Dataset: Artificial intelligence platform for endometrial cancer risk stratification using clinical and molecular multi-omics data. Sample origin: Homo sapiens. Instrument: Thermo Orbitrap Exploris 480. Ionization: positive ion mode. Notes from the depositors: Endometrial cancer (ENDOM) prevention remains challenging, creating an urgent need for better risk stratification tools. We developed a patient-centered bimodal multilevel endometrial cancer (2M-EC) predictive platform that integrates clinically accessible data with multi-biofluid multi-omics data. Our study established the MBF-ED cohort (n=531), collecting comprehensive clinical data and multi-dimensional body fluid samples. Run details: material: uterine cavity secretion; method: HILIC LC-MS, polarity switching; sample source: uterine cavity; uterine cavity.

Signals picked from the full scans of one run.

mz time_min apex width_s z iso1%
797.459 6.87 8.4e5 6 - -
746.904 6.87 7.8e5 6 - -
945.784 6.87 7.3e5 9 - -
594.935 6.87 6.1e5 17 - -
160.133 6.88 3.3e6 10 - -
738.916 6.88 2.4e6 12 - -
1020.867 6.88 2.2e6 15 - -
872.891 6.88 2.0e6 17 1 88
902.922 6.88 1.3e6 11 - -
548.082 6.88 1.2e6 7 - -
569.850 6.88 1.1e6 11 - -
1003.826 6.88 1.0e6 4 - -
414.898 6.88 9.9e5 11 - -
821.419 6.88 9.2e5 5 - -
780.418 6.88 8.6e5 11 - -
698.415 6.88 8.4e5 15 - -
581.831 6.88 8.3e5 11 - -
557.870 6.88 8.1e5 14 - -
1061.866 6.88 8.1e5 12 - -
1008.885 6.88 7.8e5 11 - -
1150.792 6.88 7.6e5 12 - -
430.929 6.88 6.7e5 9 - -
906.973 6.88 6.6e5 15 - -
80.771 6.88 6.5e5 15 - -
540.830 6.88 6.0e5 12 - -
620.938 6.88 6.0e5 6 - -
520.862 6.88 5.4e5 23 - -
526.101 6.89 3.9e6 7 1 23
248.066 6.89 3.3e6 7 - -
880.822 6.89 2.3e6 15 - -
827.840 6.89 1.8e6 9 - -
786.837 6.89 1.6e6 13 - -
375.966 6.89 1.6e6 17 - -
909.843 6.89 1.5e6 9 - -
663.834 6.89 1.5e6 9 - -
492.907 6.89 1.2e6 16 - -
540.973 6.89 1.1e6 17 - -
997.909 6.89 1.1e6 13 - -
424.033 6.89 1.1e6 7 - -
1032.849 6.89 1.0e6 8 - -
466.079 6.89 1.0e6 10 - -
991.847 6.89 9.8e5 13 - -
517.130 6.89 8.9e5 3 - -
146.019 6.89 8.4e5 17 - -
243.001 6.89 8.3e5 7 - -
317.924 6.89 8.3e5 26 - -
512.932 6.89 8.2e5 8 - -
172.980 6.89 8.0e5 15 - -
187.006 6.89 8.0e5 7 - -
775.861 6.89 7.5e5 17 - -
164.930 6.89 6.7e5 7 - -
628.395 6.89 4.9e5 6 - -
856.860 6.90 4.4e6 15 1 23
362.980 6.90 4.4e6 8 - -
660.964 6.90 3.7e6 16 - -
709.895 6.90 3.0e6 13 - -
815.859 6.90 2.0e6 10 - -
384.076 6.90 1.8e6 9 - -
264.040 6.90 1.7e6 7 - -
1102.871 6.90 1.5e6 14 - -
574.910 6.90 1.4e6 11 - -
848.931 6.90 1.3e6 15 - -
225.035 6.90 1.2e6 9 - -
598.871 6.90 1.2e6 15 - -
892.803 6.90 1.0e6 11 - -
845.382 6.90 8.9e5 13 - -
1092.751 6.90 8.5e5 15 - -
195.003 6.90 6.2e5 9 - -
910.345 6.90 5.6e5 5 - -
640.374 6.90 5.6e5 11 - -
204.967 6.90 5.0e5 6 - -
642.829 6.90 4.6e5 7 - -
898.362 6.90 4.4e5 3 - -
692.855 6.92 4.3e6 17 - -
938.864 6.92 3.3e6 14 - -
962.826 6.92 1.9e6 14 - -
639.873 6.92 1.8e6 15 - -
669.897 6.92 1.8e6 17 - -
675.814 6.92 1.4e6 8 - -
1010.748 6.92 1.2e6 7 - -
954.896 6.92 9.9e5 17 - -
342.030 6.92 7.5e5 7 - -
681.376 6.92 6.7e5 7 - -
869.343 6.92 4.5e5 5 - -
700.899 6.92 4.2e5 7 - -
774.858 6.93 4.6e6 15 - -
684.925 6.93 4.0e6 17 - -
790.889 6.93 3.4e6 17 - -
839.819 6.93 1.8e6 7 - -
651.853 6.93 1.7e6 14 - -
680.874 6.93 1.7e6 14 - -
497.961 6.93 1.4e6 18 1 28
728.796 6.93 1.3e6 8 - -
810.800 6.93 1.2e6 10 - -
868.841 6.93 1.2e6 13 - -
104.997 6.93 7.6e5 9 - -
727.437 6.93 7.5e5 12 - -
1085.831 6.93 6.3e5 7 - -
1027.788 6.93 5.7e5 7 - -
981.726 6.93 4.2e5 5 - -
260.027 6.94 4.4e6 7 - -
798.819 6.94 2.5e6 17 - -
238.045 6.94 1.7e6 8 - -
928.744 6.94 1.5e6 11 - -
704.835 6.94 1.4e6 7 - -
687.795 6.94 1.4e6 6 - -
622.833 6.94 1.1e6 14 - -
851.801 6.94 9.9e5 11 - -
381.013 6.94 9.1e5 7 - -
916.764 6.94 7.7e5 5 - -
475.867 6.94 7.1e5 6 - -
516.868 6.94 7.1e5 9 - -
974.807 6.94 6.2e5 5 - -
348.926 6.94 4.9e5 9 - -
252.928 6.94 4.5e5 11 - -
822.781 6.95 2.1e6 10 1 29
814.850 6.95 1.6e6 11 - -
1034.709 6.95 7.5e5 7 - -
1116.712 6.95 7.3e5 7 - -
957.766 6.95 7.2e5 6 - -
544.880 6.96 3.5e6 19 - -
610.852 6.96 3.2e6 12 - -
716.816 6.96 2.4e6 8 - -
904.784 6.96 2.0e6 9 - -
650.844 6.96 1.6e6 17 - -
789.796 6.96 9.7e5 5 - -
666.790 6.96 9.3e5 5 - -
587.894 6.96 9.0e5 16 - -
887.741 6.96 8.1e5 5 - -
969.747 6.96 6.6e5 5 - -
463.885 6.96 6.1e5 3 - -
866.733 6.96 5.3e5 11 - -
729.298 6.96 4.7e5 3 - -
318.925 6.96 4.3e5 5 - -
793.761 6.96 3.9e5 3 - -
422.885 6.97 4.5e6 24 1 10
626.883 6.97 4.2e6 12 - -
708.886 6.97 3.8e6 16 - -
732.847 6.97 1.9e6 11 - -
740.777 6.97 1.8e6 10 - -
756.809 6.97 1.5e6 7 1 77
337.049 6.97 1.4e6 7 - -
769.798 6.97 1.3e6 8 - -
359.031 6.97 1.2e6 8 - -
838.812 6.97 1.2e6 8 - -
315.067 6.97 1.1e6 7 - -
646.793 6.97 1.1e6 6 - -
863.781 6.97 1.1e6 5 - -
952.706 6.97 1.0e6 11 - -
875.763 6.97 9.4e5 8 - -
862.772 6.97 9.2e5 15 - -
864.752 6.97 8.3e5 9 - -
886.734 6.97 8.3e5 13 - -
104.997 6.97 5.9e5 7 - -
536.893 6.97 5.4e5 11 - -
940.724 6.97 4.8e5 3 - -
992.698 6.97 4.6e5 5 - -
560.854 6.97 4.5e5 18 - -
463.015 6.97 4.4e5 3 - -
1058.671 6.97 4.3e5 3 - -
210.956 6.97 4.0e5 4 - -
605.792 6.98 2.4e6 6 - -
870.702 6.98 2.4e6 15 - -
954.684 6.98 2.3e6 9 - -
634.813 6.98 2.1e6 9 - -
780.770 6.98 1.0e6 9 1 75
572.807 6.98 1.0e6 5 - -
593.812 6.98 9.4e5 6 - -
699.775 6.98 8.7e5 6 - -
707.792 6.98 7.5e5 9 - -
817.719 6.98 7.4e5 7 - -
846.742 6.98 7.2e5 7 - -
1016.661 6.98 6.7e5 5 - -
519.825 6.98 4.8e5 8 - -
466.842 6.98 4.7e5 3 - -
548.915 6.98 4.1e5 6 - -
552.810 6.99 2.7e6 19 - -
462.877 6.99 2.5e6 23 - -
528.849 6.99 2.2e6 22 - -
674.806 6.99 1.4e6 16 - -
568.842 6.99 1.3e6 23 - -
625.788 6.99 1.3e6 6 - -
678.771 6.99 7.2e5 15 - -
731.753 6.99 6.8e5 6 - -
719.774 6.99 6.2e5 5 - -
910.696 6.99 6.1e5 4 - -
1082.631 6.99 6.1e5 6 - -
613.779 6.99 5.6e5 6 - -
633.776 6.99 5.3e5 11 - -
837.723 6.99 5.1e5 9 - -
976.666 7.00 1.2e6 8 - -
760.773 7.00 8.0e5 3 - -
656.939 7.00 6.6e5 4 - -
505.892 7.00 6.3e5 7 - -
594.802 7.00 4.2e5 7 - -
102.091 7.02 2.5e6 11 - -
130.097 7.02 1.1e6 82 - -
574.935 7.02 9.1e5 3 - -
638.888 7.02 7.7e5 3 - -
156.042 7.02 6.0e5 7 - -
776.744 7.02 5.9e5 5 - -
614.928 7.02 5.5e5 5 - -
729.740 7.02 5.1e5 6 - -
241.155 7.02 4.8e5 13 - -
714.740 7.02 4.5e5 16 - -
643.772 7.02 4.4e5 5 - -
286.916 7.03 2.8e6 5 - -
410.929 7.03 2.4e6 5 - -
434.891 7.03 2.3e6 5 - -
368.919 7.03 2.2e6 5 - -
352.888 7.03 1.8e6 5 - -
492.932 7.03 1.6e6 5 - -
474.883 7.03 1.6e6 5 - -
450.922 7.03 1.5e6 6 - -
516.893 7.03 1.5e6 5 - -
140.068 7.03 1.5e6 9 - -
146.117 7.03 1.3e6 7 - -
540.855 7.03 1.2e6 5 - -
166.916 7.03 1.1e6 5 - -
376.849 7.03 1.0e6 5 - -
556.886 7.03 1.0e6 5 - -
622.859 7.03 1.0e6 5 - -
580.847 7.03 1.0e6 5 - -
704.862 7.03 1.0e6 5 - -
598.897 7.03 9.5e5 5 - -
564.816 7.03 9.5e5 5 - -
137.071 7.03 9.2e5 58 - -
623.776 7.03 9.2e5 5 - -
482.813 7.03 9.1e5 5 - -
694.742 7.03 8.6e5 5 - -
786.864 7.03 7.7e5 3 - -
604.809 7.03 6.9e5 5 - -
662.850 7.03 6.9e5 5 - -
532.925 7.03 6.6e5 5 - -
255.098 7.03 5.1e5 19 - -
696.754 7.03 4.8e5 7 - -
990.652 7.03 4.7e5 5 - -
259.178 7.03 4.5e5 7 - -
744.854 7.03 4.5e5 3 - -
99.055 7.03 4.3e5 67 - -
882.709 7.03 4.0e5 6 - -
834.787 7.03 3.9e5 5 - -
641.760 7.03 3.9e5 5 - -
608.777 7.03 3.9e5 19 - -
835.705 7.03 3.9e5 5 - -
142.938 7.04 4.1e6 5 - -
306.852 7.04 1.9e6 5 - -
392.880 7.04 1.9e6 5 - -
458.852 7.04 1.8e6 5 - -
180.894 7.04 1.6e6 5 - -
416.841 7.04 1.2e6 5 - -
270.885 7.04 9.5e5 5 - -
676.758 7.04 7.1e5 6 - -
686.811 7.04 7.0e5 5 - -
728.824 7.04 6.8e5 5 - -
184.094 7.04 6.1e5 9 - -
470.858 7.04 6.1e5 5 - -
840.697 7.04 5.9e5 5 - -
501.376 7.04 5.9e5 5 - -
262.898 7.04 5.4e5 5 - -
752.785 7.04 4.9e5 5 - -
305.157 7.04 4.7e5 18 - -
810.825 7.04 4.2e5 4 - -
768.814 7.04 4.2e5 5 - -
344.900 7.04 3.8e5 4 - -
204.913 7.05 3.1e6 5 - -
561.397 7.05 2.5e6 3 - -
517.371 7.05 2.4e6 3 - -
473.345 7.05 2.3e6 2 - -
605.424 7.05 2.2e6 3 1 30
649.450 7.05 2.1e6 3 1 39
693.477 7.05 1.7e6 3 - -
429.318 7.05 1.6e6 3 - -
781.529 7.05 1.3e6 3 - -
737.503 7.05 1.2e6 3 - -
588.777 7.05 1.2e6 5 - -
498.844 7.05 1.2e6 5 - -
284.870 7.05 1.0e6 5 - -
310.877 7.05 9.7e5 5 - -
388.854 7.05 9.5e5 5 - -
589.428 7.05 9.3e5 5 - -
522.806 7.05 8.9e5 5 - -
800.706 7.05 8.7e5 5 - -
385.292 7.05 8.5e5 4 - -
688.520 7.05 8.4e5 3 - -
628.770 7.05 7.6e5 5 - -
906.670 7.05 7.4e5 5 - -
734.735 7.05 6.8e5 5 - -
262.888 7.05 6.5e5 3 - -
665.423 7.05 6.4e5 6 - -
646.821 7.05 6.1e5 5 - -
670.780 7.05 5.7e5 5 - -
320.877 7.05 5.6e5 5 - -
710.773 7.05 4.9e5 5 - -
298.895 7.05 4.8e5 3 - -
124.937 7.05 4.3e5 17 - -
792.776 7.05 4.1e5 5 - -
600.783 7.05 4.0e5 3 - -
494.819 7.05 4.0e5 3 - -
125.082 7.05 3.9e5 13 - -
120.102 7.07 4.2e6 27 1 6
859.710 7.07 4.1e5 9 - -
178.059 7.08 1.5e6 9 - -
342.952 7.08 9.2e5 11 - -
341.266 7.08 7.8e5 25 - -
711.756 7.08 5.8e5 17 - -
674.034 7.09 2.4e6 5 1 25
186.160 7.09 1.1e6 19 - -
446.846 7.10 3.3e6 23 - -
652.053 7.10 2.9e6 5 1 34
426.991 7.10 2.2e6 5 - -
764.738 7.10 2.1e6 18 - -
698.767 7.10 2.0e6 18 - -
592.803 7.10 1.8e6 17 - -
630.071 7.10 1.7e6 5 - -
631.083 7.10 9.8e5 5 1 22
822.740 7.10 9.1e5 17 - -
372.887 7.10 5.8e5 23 - -
717.998 7.10 5.4e5 5 - -
186.076 7.10 5.0e5 5 - -
778.020 7.10 4.9e5 5 - -
674.749 7.10 4.6e5 19 - -
462.820 7.10 4.6e5 19 - -
886.677 7.10 4.0e5 13 - -
544.824 7.10 4.0e5 18 - -
340.882 7.11 4.9e6 23 - -
658.774 7.11 2.7e6 19 1 11
565.138 7.11 2.6e6 7 1 24
587.120 7.11 2.0e6 6 1 25
696.016 7.11 1.6e6 5 1 19
261.131 7.11 5.7e5 36 - -
138.055 7.11 5.7e5 5 - -
780.714 7.11 5.5e5 18 - -
245.100 7.11 4.3e5 29 - -
784.737 7.11 4.1e5 7 - -
478.851 7.11 3.8e5 21 - -
609.102 7.13 1.1e6 5 1 28
366.913 7.13 6.8e5 13 - -
300.941 7.13 6.4e5 13 - -
405.209 7.13 5.3e5 6 - -
406.905 7.13 4.9e5 13 - -
218.938 7.14 1.3e6 15 - -
290.884 7.14 6.6e5 31 - -
194.920 7.14 5.0e5 15 - -
284.910 7.14 5.0e5 15 - -
380.874 7.15 3.4e6 21 - -
486.839 7.15 2.3e6 21 - -
217.105 7.15 9.1e5 37 - -
173.078 7.15 7.1e5 39 - -
390.874 7.15 6.0e5 14 - -
438.859 7.15 5.3e5 23 - -
250.892 7.15 5.2e5 31 - -
214.112 7.15 4.6e5 21 - -
430.867 7.15 4.1e5 13 - -
568.784 7.15 3.8e5 15 - -
156.964 7.16 2.1e6 13 - -
414.016 7.16 6.9e5 11 - -
225.207 7.16 5.4e5 72 - -
382.944 7.16 5.0e5 13 - -
472.877 7.16 4.6e5 12 - -
110.071 7.17 2.9e6 65 - -
361.183 7.17 9.0e5 7 - -
260.949 7.17 7.5e5 13 - -
448.916 7.17 4.9e5 13 - -
644.494 7.18 1.0e6 7 - -
385.292 7.18 9.6e5 3 - -
304.300 7.18 6.4e5 6 - -
253.109 7.18 4.0e5 59 - -
95.060 7.19 3.8e6 20 - -
517.371 7.19 2.1e6 4 - -
561.397 7.19 2.1e6 4 - -
473.345 7.19 2.0e6 4 1 27
429.319 7.19 1.7e6 5 - -
605.327 7.19 1.5e6 5 2 63
168.946 7.19 7.1e5 31 - -
356.856 7.19 6.9e5 21 - -
371.044 7.19 5.6e5 5 - -
393.025 7.19 5.5e5 4 - -
324.902 7.19 4.9e5 13 - -
605.424 7.20 2.1e6 5 1 36
649.451 7.20 1.9e6 4 - -
327.080 7.20 1.8e6 5 1 12
693.477 7.20 1.5e6 6 - -
204.123 7.20 1.5e6 3 - -
737.503 7.20 1.3e6 5 - -
621.397 7.20 1.2e6 5 - -
349.062 7.20 1.1e6 5 - -
600.468 7.20 9.8e5 6 - -
616.318 7.20 9.2e5 5 2 63
781.529 7.20 9.0e5 6 - -
776.572 7.20 7.6e5 5 - -
825.555 7.20 6.9e5 6 - -
396.848 7.20 4.8e5 17 - -
370.052 7.21 1.5e6 13 1 12
392.034 7.21 9.4e5 12 - -
627.309 7.21 5.3e5 5 - -
148.060 7.21 4.6e5 6 - -
638.300 7.21 4.2e5 4 - -
348.070 7.23 4.4e6 15 1 10
276.119 7.23 1.4e6 6 - -
